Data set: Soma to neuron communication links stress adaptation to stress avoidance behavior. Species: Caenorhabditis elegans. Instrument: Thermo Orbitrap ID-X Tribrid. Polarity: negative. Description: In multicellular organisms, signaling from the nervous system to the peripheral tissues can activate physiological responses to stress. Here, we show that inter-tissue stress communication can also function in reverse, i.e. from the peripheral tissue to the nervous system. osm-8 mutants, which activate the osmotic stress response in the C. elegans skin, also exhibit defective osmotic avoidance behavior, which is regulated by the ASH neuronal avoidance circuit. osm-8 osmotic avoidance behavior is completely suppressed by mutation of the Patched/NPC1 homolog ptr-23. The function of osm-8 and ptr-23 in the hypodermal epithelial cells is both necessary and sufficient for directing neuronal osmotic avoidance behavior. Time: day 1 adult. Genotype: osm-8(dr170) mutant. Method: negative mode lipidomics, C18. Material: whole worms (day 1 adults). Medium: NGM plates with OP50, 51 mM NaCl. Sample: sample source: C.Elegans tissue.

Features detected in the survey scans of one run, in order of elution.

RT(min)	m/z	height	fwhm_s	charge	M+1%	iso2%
2.59	339.199	3.7e4	9	-	-	-
2.62	582.081	5.5e4	21	-	-	-
2.62	605.280	3.6e4	37	-	-	-
2.62	253.181	3.3e4	14	-	-	-
2.64	501.074	1.7e5	24	1	37	29
2.64	676.382	6.4e4	27	-	-	-
2.64	519.085	4.4e4	20	-	-	-
2.64	435.260	3.3e4	8	-	-	-
2.64	327.108	3.2e4	21	-	-	-
2.67	273.186	1.5e5	15	1	27	-
2.67	286.000	3.7e4	18	-	-	-
2.67	511.400	3.4e4	14	-	-	-
2.67	447.064	3.3e4	14	-	-	-
2.69	288.998	4.0e4	29	-	-	-
2.69	446.247	3.7e4	23	-	-	-
2.72	504.273	1.6e5	11	1	30	-
2.72	282.244	1.2e5	11	-	-	-
2.72	328.249	1.1e5	11	-	-	-
2.72	318.220	1.0e5	9	-	-	-
2.72	537.255	3.2e4	14	-	-	-
2.75	720.409	1.3e5	12	1	34	-
2.75	404.280	1.1e5	11	-	-	-
2.75	543.281	3.4e4	29	-	-	-
2.77	300.254	6.3e4	14	-	-	-
2.77	758.424	4.6e4	33	-	-	-
2.77	401.290	3.7e4	41	-	-	-
2.77	579.052	3.4e4	9	-	-	-
2.80	513.332	1.5e5	8	-	-	-
2.80	546.281	1.3e5	6	-	-	-
2.80	383.222	9.1e4	8	-	-	-
2.80	549.255	5.6e4	99	-	-	-
2.80	328.257	4.2e4	11	-	-	-
2.80	439.109	3.7e4	6	-	-	-
2.80	455.301	3.5e4	37	-	-	-
2.80	411.202	3.3e4	40	-	-	-
2.80	353.233	3.3e4	21	-	-	-
2.82	312.254	1.9e5	11	-	-	-
2.82	372.275	1.0e5	12	-	-	-
2.82	545.333	4.0e4	15	-	-	-
2.82	591.338	3.9e4	99	-	-	-
2.82	573.292	3.9e4	65	-	-	-
2.82	433.171	3.8e4	29	-	-	-
2.82	499.255	3.7e4	24	-	-	-
2.82	551.307	3.7e4	21	-	-	-
2.82	290.132	3.5e4	37	-	-	-
2.85	648.349	1.1e5	9	-	-	-
2.85	652.383	7.6e4	9	-	-	-
2.85	315.254	6.8e4	20	-	-	-
2.85	485.312	5.2e4	53	-	-	-
2.85	311.113	5.1e4	132	-	-	-
2.85	734.425	4.3e4	11	-	-	-
2.85	297.098	4.0e4	53	-	-	-
2.85	607.334	4.0e4	17	-	-	-
2.87	604.362	2.0e5	9	1	35	-
2.87	473.275	7.7e4	17	-	-	-
2.87	567.155	7.2e4	9	-	-	-
2.87	650.367	6.2e4	24	-	-	-
2.87	485.239	3.7e4	102	-	-	-
2.87	513.343	3.4e4	24	-	-	-
2.87	471.332	3.3e4	26	-	-	-
2.90	397.136	1.7e5	12	-	-	-
2.90	516.157	1.2e5	12	-	-	-
2.90	515.126	1.0e5	18	-	-	-
2.90	593.099	7.6e4	12	-	-	-
2.90	599.220	7.4e4	11	-	-	-
2.90	445.280	5.4e4	58	-	-	-
2.90	507.030	5.3e4	12	-	-	-
2.90	379.125	4.8e4	11	-	-	-
2.90	473.312	3.7e4	9	-	-	-
2.90	555.279	3.5e4	15	-	-	-
2.92	487.255	1.7e5	17	-	-	-
2.92	330.265	1.4e5	12	-	-	-
2.92	559.276	5.5e4	40	-	-	-
2.92	487.076	5.2e4	17	-	-	-
2.92	559.348	4.4e4	27	-	-	-
2.92	607.297	3.7e4	8	-	-	-
2.95	264.160	2.2e5	23	1	19	-
2.95	423.202	1.9e5	11	-	-	-
2.95	337.143	1.8e5	12	-	-	-
2.95	603.339	1.7e5	6	-	-	-
2.95	339.139	8.0e4	8	-	-	-
2.95	752.435	5.7e4	9	-	-	-
2.95	515.322	5.1e4	27	-	-	-
2.95	288.117	4.6e4	40	-	-	-
2.95	599.417	4.6e4	9	-	-	-
2.95	499.291	4.4e4	58	-	-	-
2.95	460.851	4.4e4	8	-	-	-
2.95	557.297	3.8e4	9	-	-	-
2.95	557.369	3.6e4	21	-	-	-
2.95	601.323	3.5e4	14	-	-	-
2.97	458.854	1.0e5	11	-	-	-
2.97	456.856	8.2e4	9	-	-	-
2.97	682.393	4.0e4	15	-	-	-
2.97	581.049	3.7e4	12	-	-	-
2.97	433.171	3.4e4	11	-	-	-
3.00	597.289	1.9e5	17	1	43	-
3.00	634.372	1.8e5	8	1	36	-
3.00	389.327	1.7e5	12	-	-	-
3.00	664.383	1.6e5	17	1	54	-
3.00	529.265	4.8e4	73	-	-	-
3.00	702.398	4.7e4	26	-	-	-
3.00	326.270	4.2e4	14	-	-	-
3.00	305.023	4.0e4	12	-	-	-
3.00	353.196	3.8e4	6	-	-	-
3.00	469.317	3.7e4	12	-	-	-
3.00	435.260	3.6e4	15	-	-	-
3.00	618.274	3.4e4	8	-	-	-
3.00	436.227	3.4e4	32	-	-	-
3.02	580.362	1.8e5	11	-	-	-
3.02	457.102	5.6e4	11	-	-	-
3.02	708.409	4.9e4	15	-	-	-
3.05	543.343	1.7e5	6	-	-	-
3.08	492.273	1.6e5	8	-	-	-
3.08	364.205	4.4e4	11	-	-	-
3.10	547.314	9.3e4	17	-	-	-
3.10	665.061	7.9e4	8	-	-	-
3.10	393.212	5.3e4	26	-	-	-
3.10	300.153	3.2e4	18	-	-	-
3.13	554.346	2.1e5	8	1	35	-
3.15	734.424	1.7e5	14	1	67	-
3.15	288.292	4.0e4	24	-	-	-
3.18	287.201	1.3e5	11	-	-	-
3.18	413.094	8.5e4	6	-	-	-
3.18	489.278	8.1e4	6	-	-	-
3.18	284.122	3.6e4	38	-	-	-
3.18	547.239	3.6e4	26	-	-	-
3.20	365.164	1.6e5	12	-	-	-
3.20	377.265	1.4e5	12	-	-	-
3.20	425.185	1.2e5	11	-	-	-
3.20	563.271	6.9e4	29	-	-	-
3.20	441.249	4.8e4	21	-	-	-
3.23	350.246	2.0e5	11	-	-	-
3.23	1006.684	2.0e5	6	-	-	-
3.23	573.330	1.2e5	9	-	-	-
3.23	360.275	1.1e5	11	-	-	-
3.23	460.327	9.1e4	8	-	-	-
3.23	436.307	8.4e4	9	-	-	-
3.23	492.309	7.6e4	6	-	-	-
3.23	591.338	4.9e4	24	-	-	-
3.23	503.213	4.6e4	75	-	-	-
3.23	404.200	4.6e4	73	-	-	-
3.23	369.228	4.2e4	20	-	-	-
3.23	485.312	4.0e4	12	-	-	-
3.23	314.010	4.0e4	9	-	-	-
3.23	371.134	3.5e4	32	-	-	-
3.23	327.108	3.5e4	21	-	-	-
3.23	390.286	3.4e4	8	-	-	-
3.23	569.137	3.4e4	9	-	-	-
3.25	402.286	9.7e4	12	-	-	-
3.25	531.244	6.4e4	67	-	-	-
3.25	399.166	6.4e4	108	-	-	-
3.25	367.227	6.3e4	9	-	-	-
3.25	517.229	5.0e4	110	-	-	-
3.25	455.228	4.6e4	91	-	-	-
3.25	286.000	4.5e4	20	-	-	-
3.25	389.145	4.4e4	61	-	-	-
3.25	416.237	4.2e4	88	-	-	-
3.25	411.202	4.1e4	20	-	-	-
3.25	296.267	3.7e4	11	-	-	-
3.25	485.348	3.3e4	26	-	-	-
3.28	573.390	2.0e5	9	1	45	-
3.28	666.399	1.0e5	6	-	-	-
3.28	751.411	6.3e4	9	-	-	-
3.28	575.307	6.0e4	67	-	-	-
3.28	577.286	5.7e4	24	-	-	-
3.28	360.174	5.3e4	44	-	-	-
3.28	288.998	5.3e4	23	-	-	-
3.28	373.259	5.1e4	27	-	-	-
3.28	477.197	4.7e4	14	-	-	-
3.28	391.233	4.6e4	32	-	-	-
3.28	545.333	4.5e4	14	-	-	-
3.28	416.200	4.4e4	18	-	-	-
3.28	633.312	4.4e4	27	-	-	-
3.28	415.160	4.3e4	70	-	-	-
3.28	376.169	4.3e4	29	-	-	-
3.30	513.369	1.2e5	9	-	-	-
3.30	590.380	1.1e5	8	-	-	-
3.30	411.275	7.1e4	27	-	-	-
3.30	563.361	6.4e4	8	-	-	-
3.30	652.383	6.3e4	11	-	-	-
3.30	342.265	5.6e4	11	-	-	-
3.30	473.202	5.0e4	52	-	-	-
3.30	435.259	4.8e4	12	-	-	-
3.30	462.242	3.8e4	24	-	-	-
3.30	605.318	3.7e4	107	-	-	-
3.30	448.227	3.6e4	56	-	-	-
3.33	690.398	8.2e4	12	-	-	-
3.33	515.249	5.6e4	99	-	-	-
3.33	473.274	4.9e4	17	-	-	-
3.33	716.414	4.6e4	14	-	-	-
3.33	435.187	4.5e4	90	-	-	-
3.33	457.317	4.5e4	11	-	-	-
3.33	603.302	4.2e4	14	-	-	-
3.33	575.344	4.2e4	93	-	-	-
3.33	589.286	4.1e4	67	-	-	-
3.33	589.322	3.8e4	8	-	-	-
3.33	479.213	3.6e4	14	-	-	-
3.35	310.239	8.7e4	11	-	-	-
3.35	682.393	5.6e4	9	-	-	-
3.35	535.312	5.3e4	52	-	-	-
3.38	638.367	1.1e5	9	-	-	-
3.38	457.157	6.9e4	8	-	-	-
3.38	746.424	5.2e4	8	-	-	-
3.38	587.344	3.3e4	9	-	-	-
3.40	696.408	7.2e4	8	-	-	-
3.40	507.030	6.5e4	23	-	-	-
3.43	567.340	1.5e5	6	-	-	-
3.43	285.243	1.0e5	24	-	-	-
3.43	577.323	5.3e4	11	-	-	-
3.43	760.440	5.1e4	12	-	-	-
3.43	649.344	5.1e4	14	-	-	-
3.43	469.244	3.2e4	8	-	-	-
3.46	676.419	1.1e5	9	-	-	-
3.46	693.092	9.7e4	6	-	-	-
3.46	461.312	8.0e4	12	-	-	-
3.46	562.315	6.5e4	8	-	-	-
3.46	459.296	4.5e4	29	-	-	-
3.48	561.330	1.4e5	14	1	27	-
3.48	451.283	8.9e4	8	-	-	-
3.48	457.102	7.0e4	8	-	-	-
3.48	345.119	4.4e4	44	-	-	-
3.48	453.301	4.2e4	9	-	-	-
3.48	441.212	4.1e4	139	-	-	-
3.48	537.343	3.8e4	8	-	-	-
3.51	575.093	2.0e5	14	1	46	26
3.51	774.455	1.1e5	14	-	-	-
3.51	422.156	9.7e4	9	-	-	-
3.51	724.440	9.3e4	9	-	-	-
3.51	469.317	4.0e4	35	-	-	-
3.53	513.129	1.9e5	9	-	-	-
3.53	435.151	1.7e5	14	-	-	-
3.53	441.322	9.7e4	33	-	-	-
3.53	646.372	7.4e4	21	-	-	-
3.53	315.218	6.1e4	21	-	-	-
3.53	409.295	6.0e4	49	-	-	-
3.53	431.265	4.5e4	27	-	-	-
3.53	559.349	4.5e4	14	-	-	-
3.53	565.287	3.9e4	12	-	-	-
3.56	311.259	1.8e5	37	-	-	-
3.56	283.228	1.7e5	53	-	-	-
3.56	576.330	1.4e5	8	-	-	-
3.56	369.264	1.2e5	32	-	-	-
3.56	385.295	9.7e4	33	-	-	-
3.56	397.295	8.1e4	35	-	-	-
3.56	339.254	7.7e4	37	-	-	-
3.56	553.411	6.8e4	47	-	-	-
3.56	473.311	5.8e4	11	-	-	-
3.56	551.271	5.2e4	91	-	-	-
3.56	421.244	5.2e4	81	-	-	-
3.56	316.148	4.9e4	32	-	-	-
3.58	285.207	2.2e5	36	1	25	-
3.58	313.238	2.0e5	20	1	21	-
3.58	355.285	1.6e5	47	-	-	-
3.58	361.132	1.3e5	11	-	-	-
3.58	509.384	8.5e4	44	-	-	-
3.58	355.249	8.3e4	40	-	-	-
3.58	660.388	8.2e4	24	-	-	-
3.58	483.332	7.7e4	47	-	-	-
3.58	455.301	6.1e4	50	-	-	-
3.58	766.450	6.1e4	6	-	-	-
3.58	537.416	6.1e4	30	-	-	-
3.58	529.302	6.0e4	27	-	-	-
3.58	634.372	5.6e4	6	-	-	-
3.58	398.335	5.2e4	43	-	-	-
3.58	258.106	4.9e4	137	-	-	-
3.58	471.296	4.6e4	55	-	-	-
3.61	487.327	2.2e5	9	-	-	-
3.61	704.414	2.1e5	14	-	-	-
3.61	706.429	1.8e5	15	1	43	-
3.61	437.291	1.6e5	17	-	-	-
3.61	353.269	1.3e5	27	-	-	-
3.61	550.315	1.3e5	18	-	-	-
3.61	744.446	1.2e5	9	-	-	-
3.61	469.353	1.2e5	32	-	-	-
3.61	299.223	1.1e5	43	-	-	-
3.61	325.238	1.1e5	50	-	-	-
3.61	511.364	1.0e5	15	-	-	-
3.61	441.358	9.9e4	30	-	-	-
3.61	722.424	9.8e4	9	-	-	-
3.61	552.331	9.3e4	8	-	-	-
3.61	357.228	9.1e4	35	-	-	-
3.61	573.329	8.2e4	14	-	-	-
3.61	595.458	8.0e4	37	-	-	-
3.61	399.311	7.9e4	27	-	-	-
3.61	467.337	7.3e4	56	-	-	-
3.61	426.330	6.9e4	12	-	-	-
3.61	425.290	5.9e4	38	-	-	-
3.61	300.153	5.9e4	27	-	-	-
3.61	495.369	5.7e4	27	-	-	-
3.61	471.369	5.5e4	47	-	-	-
3.61	513.343	5.4e4	26	-	-	-
3.61	599.453	5.2e4	14	-	-	-
3.61	274.101	5.2e4	187	-	-	-
3.61	455.265	5.1e4	67	-	-	-
3.61	485.275	4.5e4	20	-	-	-
3.63	301.202	1.6e5	15	-	-	-
3.63	652.383	1.5e5	15	1	48	-
3.63	602.346	1.5e5	6	-	-	-
3.63	399.275	1.0e5	44	-	-	-
3.63	567.426	1.0e5	36	-	-	-
3.63	439.343	9.7e4	41	-	-	-
3.63	620.357	8.7e4	20	-	-	-
3.63	541.411	7.7e4	32	-	-	-
3.63	513.416	7.6e4	33	-	-	-
3.63	340.286	7.2e4	6	-	-	-
3.63	625.468	6.8e4	56	-	-	-
3.63	575.344	6.4e4	12	-	-	-
3.63	597.437	6.3e4	43	-	-	-
3.63	368.288	6.3e4	11	-	-	-
3.63	443.301	6.2e4	33	-	-	-
3.63	485.384	5.8e4	64	-	-	-
3.63	423.311	5.2e4	26	-	-	-
3.63	359.243	5.1e4	37	-	-	-
3.63	569.406	5.1e4	35	-	-	-
3.63	497.348	4.9e4	70	-	-	-
3.63	309.280	3.9e4	14	-	-	-
3.66	467.374	2.1e5	40	-	-	-
3.66	353.306	1.7e5	41	-	-	-
3.66	439.379	1.4e5	43	-	-	-
3.66	511.400	1.3e5	29	-	-	-
3.66	437.363	1.2e5	44	-	-	-
3.66	525.379	1.1e5	26	-	-	-
3.66	730.429	1.0e5	15	-	-	-
3.66	481.353	7.3e4	35	-	-	-
3.66	583.421	6.2e4	40	-	-	-
3.66	456.377	6.1e4	44	-	-	-
3.66	393.213	5.7e4	17	-	-	-
3.66	427.270	4.5e4	11	-	-	-
3.68	397.332	2.0e5	33	-	-	-
3.68	383.316	1.5e5	37	-	-	-
3.68	395.316	1.5e5	36	-	-	-
3.68	325.275	1.2e5	55	-	-	-
3.68	497.384	1.1e5	41	-	-	-
3.68	346.177	9.3e4	6	-	-	-
3.68	381.301	7.7e4	30	-	-	-
3.68	527.395	6.8e4	36	-	-	-
3.68	539.395	6.8e4	33	-	-	-
3.68	551.431	6.6e4	40	-	-	-
3.68	541.374	5.8e4	33	-	-	-
3.68	427.233	4.8e4	11	-	-	-
3.68	410.335	4.6e4	18	-	-	-
3.68	641.463	4.3e4	33	-	-	-
3.68	589.360	4.3e4	11	-	-	-
3.71	413.290	2.0e5	14	-	-	-
3.71	738.455	1.2e5	9	-	-	-
3.71	453.358	1.1e5	40	1	37	-
3.71	433.172	8.3e4	17	-	-	-
3.71	387.275	7.4e4	29	-	-	-
3.71	485.348	7.1e4	24	-	-	-
3.71	569.442	5.9e4	41	-	-	-
3.71	816.465	5.4e4	9	-	-	-
3.71	944.549	5.3e4	24	-	-	-
3.71	604.361	5.1e4	8	-	-	-
3.73	517.338	2.2e5	9	-	-	-
3.73	405.222	2.1e5	9	1	36	-
3.73	370.296	1.9e5	6	-	-	-
3.73	413.327	1.8e5	35	-	-	-
3.73	357.264	1.7e5	8	-	-	-
3.73	739.019	1.7e5	6	-	-	-
3.73	411.311	1.5e5	27	-	-	-
3.73	469.389	1.5e5	30	1	41	-
3.73	371.280	1.3e5	35	-	-	-
3.73	455.337	1.0e5	26	-	-	-
3.73	313.275	9.1e4	38	-	-	-
3.73	343.249	7.8e4	67	-	-	-
3.73	581.442	7.7e4	26	-	-	-
3.73	429.285	7.2e4	35	-	-	-
3.73	499.364	5.9e4	38	-	-	-
3.73	346.260	5.9e4	68	-	-	-
3.73	397.223	5.9e4	64	-	-	-
3.73	429.322	5.0e4	33	-	-	-
3.73	309.243	5.0e4	9	-	-	-
3.73	440.382	4.2e4	15	-	-	-
3.73	376.169	4.0e4	55	-	-	-
3.73	399.348	3.7e4	20	-	-	-
3.76	680.414	2.0e5	11	-	-	-
3.76	681.296	1.9e5	6	-	-	-
3.76	795.273	1.7e5	8	1	55	-
3.76	367.285	1.4e5	35	-	-	-
3.76	575.093	1.4e5	15	1	38	-
3.76	383.280	1.4e5	46	-	-	-
3.76	525.416	1.4e5	26	-	-	-
3.76	539.431	1.2e5	44	-	-	-
3.76	427.342	1.1e5	27	-	-	-
3.76	567.463	9.0e4	47	-	-	-
3.76	513.379	8.7e4	30	-	-	-
3.76	564.330	7.2e4	12	-	-	-
3.76	453.395	7.0e4	44	-	-	-
3.76	639.484	6.6e4	40	-	-	-
3.76	653.070	6.5e4	8	-	-	-
3.76	465.394	6.2e4	47	-	-	-
3.76	527.431	6.2e4	50	-	-	-
3.76	487.291	5.5e4	52	-	-	-
3.76	928.554	5.2e4	44	-	-	-
3.76	555.390	4.8e4	20	-	-	-
3.76	451.182	4.7e4	6	-	-	-
3.76	555.463	4.5e4	21	-	-	-
3.76	326.278	4.4e4	12	-	-	-
3.76	611.452	4.2e4	15	-	-	-
3.76	455.228	4.1e4	9	-	-	-
